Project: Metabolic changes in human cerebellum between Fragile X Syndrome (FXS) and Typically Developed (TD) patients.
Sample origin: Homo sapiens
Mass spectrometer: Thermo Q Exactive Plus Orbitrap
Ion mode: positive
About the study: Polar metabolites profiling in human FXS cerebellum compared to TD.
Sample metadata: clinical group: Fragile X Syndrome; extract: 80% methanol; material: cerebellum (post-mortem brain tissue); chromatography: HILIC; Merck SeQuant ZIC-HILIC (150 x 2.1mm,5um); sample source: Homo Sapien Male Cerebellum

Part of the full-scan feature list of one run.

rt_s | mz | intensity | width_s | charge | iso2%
259 | 191.049 | 4.7e5 | 16 | - | -
259 | 92.037 | 4.4e5 | 13 | - | -
259 | 219.134 | 2.5e5 | 25 | 1 | -
259 | 143.154 | 2.0e5 | 50 | 1 | -
261 | 134.027 | 8.8e5 | 7 | 1 | -
262 | 136.062 | 5.4e5 | 4 | - | -
264 | 115.123 | 1.1e6 | 16 | - | -
264 | 139.123 | 5.1e5 | 18 | - | -
264 | 88.022 | 4.8e5 | 16 | 1 | 5
265 | 171.113 | 1.4e6 | 18 | - | -
265 | 104.071 | 4.5e5 | 16 | - | -
267 | 215.139 | 2.6e5 | 38 | - | -
268 | 130.159 | 1.1e6 | 18 | - | -
268 | 146.980 | 2.8e5 | 15 | - | -
270 | 74.097 | 4.6e6 | 6 | - | -
270 | 136.062 | 2.5e6 | 13 | 1 | -
271 | 115.123 | 1.1e6 | 22 | - | -
271 | 139.123 | 5.2e5 | 10 | - | -
273 | 220.118 | 4.9e6 | 20 | 1 | 1
273 | 100.112 | 6.0e5 | 61 | - | -
276 | 114.066 | 3.1e7 | 6 | 1 | -
276 | 144.982 | 6.5e5 | 15 | - | -
278 | 88.076 | 5.0e6 | 22 | - | -
278 | 115.063 | 5.4e5 | 4 | - | -
280 | 115.070 | 2.1e6 | 6 | 1 | -
280 | 171.113 | 1.3e6 | 6 | - | -
280 | 111.092 | 7.7e5 | 13 | - | -
281 | 114.066 | 4.8e7 | 10 | 1 | -
281 | 227.125 | 2.2e6 | 10 | 1 | -
281 | 130.159 | 1.1e6 | 13 | - | -
281 | 166.086 | 7.6e5 | 4 | - | -
281 | 136.048 | 4.3e5 | 13 | - | -
281 | 90.092 | 4.2e5 | 7 | - | -
281 | 120.081 | 3.4e5 | 4 | - | -
283 | 74.097 | 5.3e6 | 25 | 1 | -
283 | 115.063 | 5.7e5 | 7 | - | -
283 | 104.107 | 3.2e5 | 57 | - | -
284 | 144.982 | 8.6e5 | 6 | - | -
284 | 325.154 | 2.2e5 | 17 | 1 | -
286 | 92.037 | 4.3e5 | 23 | - | -
287 | 86.061 | 2.1e5 | 22 | - | -
289 | 130.159 | 1.1e6 | 6 | - | -
290 | 88.076 | 5.0e6 | 9 | 1 | -
290 | 96.081 | 3.7e5 | 15 | - | -
292 | 166.086 | 1.0e7 | 12 | 1 | -
292 | 120.081 | 4.4e6 | 12 | 1 | 84
292 | 103.055 | 3.1e5 | 12 | - | -
293 | 234.077 | 8.0e5 | 19 | 1 | 5
293 | 250.051 | 7.6e5 | 13 | 1 | 8
293 | 95.061 | 3.6e5 | 39 | - | -
293 | 146.980 | 3.6e5 | 6 | - | -
293 | 333.169 | 2.7e5 | 12 | 1 | -
293 | 175.108 | 2.0e5 | 23 | 1 | -
295 | 171.113 | 1.5e6 | 22 | - | -
295 | 104.071 | 5.1e5 | 29 | - | -
296 | 74.097 | 6.0e6 | 7 | - | -
296 | 115.123 | 1.2e6 | 7 | - | -
296 | 130.159 | 1.1e6 | 7 | - | -
296 | 72.081 | 8.0e5 | 31 | - | -
296 | 87.092 | 2.9e5 | 54 | - | -
296 | 229.155 | 2.1e5 | 19 | 1 | -
296 | 98.097 | 2.1e5 | 190 | - | -
299 | 156.991 | 8.1e5 | 110 | - | -
300 | 159.028 | 9.5e5 | 4 | - | -
302 | 90.092 | 5.4e5 | 15 | 1 | -
302 | 141.066 | 4.1e5 | 15 | 1 | -
302 | 95.061 | 4.0e5 | 22 | - | -
302 | 87.092 | 2.7e5 | 13 | - | -
305 | 137.046 | 9.2e7 | 7 | 1 | -
305 | 182.104 | 7.1e6 | 7 | - | -
305 | 159.028 | 3.3e6 | 6 | - | -
306 | 138.043 | 1.3e6 | 15 | - | -
306 | 273.084 | 1.8e5 | 10 | - | -
308 | 175.002 | 1.6e6 | 17 | 1 | 10
308 | 295.066 | 9.8e5 | 13 | 1 | -
308 | 156.991 | 9.4e5 | 20 | - | -
308 | 111.092 | 7.5e5 | 29 | - | -
308 | 137.040 | 7.0e5 | 13 | - | -
308 | 137.042 | 6.0e5 | 12 | - | -
308 | 96.081 | 3.4e5 | 48 | - | -
308 | 137.039 | 2.9e5 | 15 | - | -
308 | 137.064 | 1.7e5 | 12 | - | -
308 | 178.072 | 1.7e5 | 13 | - | -
309 | 159.028 | 3.8e6 | 10 | 1 | -
309 | 115.123 | 1.2e6 | 4 | - | -
309 | 183.107 | 5.4e5 | 15 | - | -
309 | 118.087 | 5.0e5 | 12 | - | -
309 | 132.102 | 3.6e5 | 6 | - | -
311 | 74.097 | 5.8e6 | 19 | - | -
311 | 113.108 | 4.8e6 | 107 | 1 | -
311 | 171.113 | 1.4e6 | 10 | - | -
311 | 130.159 | 1.2e6 | 32 | - | -
311 | 89.108 | 2.3e5 | 85 | - | -
311 | 137.053 | 1.9e5 | 16 | - | -
312 | 72.081 | 7.6e5 | 39 | - | -
312 | 86.097 | 4.0e5 | 6 | - | -
313 | 88.076 | 5.1e6 | 26 | - | -
313 | 114.092 | 2.8e5 | 64 | 1 | -
318 | 86.097 | 2.2e6 | 7 | - | -
319 | 171.113 | 1.4e6 | 7 | - | -
319 | 144.982 | 5.3e5 | 6 | - | -
319 | 146.980 | 2.1e5 | 6 | - | -
321 | 132.102 | 1.0e7 | 13 | 1 | -
321 | 144.102 | 4.8e6 | 13 | 1 | -
321 | 90.092 | 4.8e5 | 15 | - | -
321 | 262.165 | 3.3e5 | 18 | 1 | -
321 | 87.092 | 2.8e5 | 26 | - | -
322 | 115.123 | 1.0e6 | 18 | - | -
322 | 133.105 | 6.9e5 | 13 | 1 | -
322 | 333.169 | 2.7e5 | 38 | 1 | -
325 | 92.037 | 4.3e5 | 38 | - | -
325 | 139.123 | 4.2e5 | 9 | - | -
327 | 122.081 | 3.7e6 | 13 | - | -
327 | 171.113 | 1.4e6 | 7 | - | -
328 | 104.071 | 5.3e5 | 15 | - | -
330 | 89.080 | 2.4e5 | 37 | - | -
331 | 118.087 | 6.7e5 | 20 | - | -
331 | 83.061 | 3.3e5 | 171 | - | -
332 | 171.113 | 1.4e6 | 19 | - | -
332 | 130.159 | 1.1e6 | 22 | - | -
334 | 111.092 | 5.9e5 | 15 | - | -
334 | 186.113 | 4.6e5 | 15 | 1 | -
334 | 139.123 | 4.1e5 | 9 | - | -
335 | 122.081 | 3.7e6 | 13 | - | -
335 | 204.123 | 9.8e5 | 15 | 1 | -
335 | 104.071 | 5.5e5 | 9 | - | -
335 | 90.092 | 4.5e5 | 15 | - | -
337 | 219.098 | 1.8e6 | 13 | 1 | -
337 | 115.123 | 9.3e5 | 22 | - | -
337 | 130.050 | 2.5e5 | 13 | - | -
337 | 130.086 | 2.0e5 | 15 | - | -
337 | 264.155 | 1.7e5 | 13 | 1 | -
338 | 137.046 | 6.9e6 | 16 | 1 | -
338 | 314.146 | 4.0e5 | 16 | 1 | -
340 | 132.102 | 4.4e6 | 13 | - | -
340 | 269.088 | 2.0e6 | 16 | 1 | -
340 | 86.097 | 1.7e6 | 12 | - | -
341 | 291.070 | 7.6e5 | 15 | 1 | -
341 | 307.044 | 7.4e5 | 15 | 1 | 8
341 | 106.087 | 1.9e5 | 18 | - | -
343 | 133.032 | 8.4e5 | 6 | - | -
344 | 74.097 | 5.6e6 | 7 | - | -
344 | 95.061 | 3.8e5 | 28 | - | -
344 | 87.092 | 2.4e5 | 40 | - | -
346 | 118.087 | 9.5e6 | 15 | 1 | -
346 | 150.058 | 5.3e6 | 7 | 1 | 5
346 | 175.071 | 6.9e5 | 13 | 1 | -
346 | 247.092 | 2.8e5 | 15 | 1 | -
347 | 122.081 | 3.9e6 | 9 | - | -
347 | 114.092 | 2.7e5 | 63 | - | -
349 | 133.032 | 1.6e6 | 7 | 1 | 4
349 | 104.053 | 3.8e5 | 13 | - | -
351 | 205.097 | 1.3e6 | 15 | 1 | -
351 | 188.071 | 1.1e6 | 13 | 1 | -
353 | 88.076 | 5.1e6 | 19 | - | -
353 | 111.092 | 5.7e5 | 38 | - | -
353 | 96.081 | 2.8e5 | 44 | - | -
354 | 74.097 | 5.5e6 | 9 | - | -
354 | 248.149 | 2.8e5 | 16 | 1 | -
357 | 130.159 | 1.3e6 | 15 | - | -
359 | 74.097 | 6.1e6 | 13 | - | -
359 | 189.087 | 1.8e5 | 15 | - | -
360 | 115.123 | 8.6e5 | 9 | - | -
360 | 161.092 | 2.5e5 | 20 | - | -
360 | 194.048 | 1.7e5 | 13 | - | -
362 | 136.022 | 2.7e5 | 241 | - | -
366 | 92.037 | 4.2e5 | 15 | - | -
366 | 138.055 | 2.0e5 | 15 | - | -
368 | 139.050 | 2.2e5 | 18 | - | -
369 | 204.087 | 2.2e5 | 15 | 1 | -
372 | 74.097 | 6.2e6 | 12 | - | -
372 | 90.092 | 4.2e5 | 23 | - | -
372 | 282.120 | 2.5e5 | 15 | 1 | -
373 | 122.081 | 4.0e6 | 26 | - | -
373 | 171.113 | 1.3e6 | 25 | - | -
373 | 92.037 | 3.7e5 | 10 | - | -
376 | 74.097 | 6.2e6 | 9 | - | -
378 | 191.103 | 2.0e5 | 26 | - | -
381 | 171.113 | 1.3e6 | 7 | - | -
381 | 95.061 | 3.5e5 | 26 | - | -
382 | 156.981 | 7.7e5 | 61 | - | -
384 | 187.108 | 1.6e6 | 19 | 1 | -
384 | 104.071 | 6.8e5 | 48 | - | -
384 | 92.037 | 3.9e5 | 10 | - | -
385 | 90.092 | 4.8e5 | 15 | - | -
387 | 156.991 | 1.5e6 | 69 | - | -
387 | 203.139 | 3.2e5 | 13 | 1 | -
388 | 118.087 | 4.4e6 | 6 | 1 | -
388 | 122.081 | 4.0e6 | 12 | - | -
390 | 171.113 | 1.3e6 | 6 | - | -
390 | 160.097 | 4.7e5 | 13 | 1 | -
390 | 130.086 | 1.8e5 | 13 | - | -
391 | 118.123 | 2.1e5 | 60 | - | -
392 | 74.097 | 6.5e6 | 15 | - | -
392 | 72.081 | 1.7e6 | 13 | 1 | -
392 | 156.991 | 1.4e6 | 6 | - | -
392 | 170.093 | 2.6e5 | 35 | 1 | -
395 | 88.076 | 5.0e6 | 18 | - | -
395 | 90.092 | 6.3e5 | 10 | 1 | -
397 | 111.092 | 4.7e5 | 9 | - | -
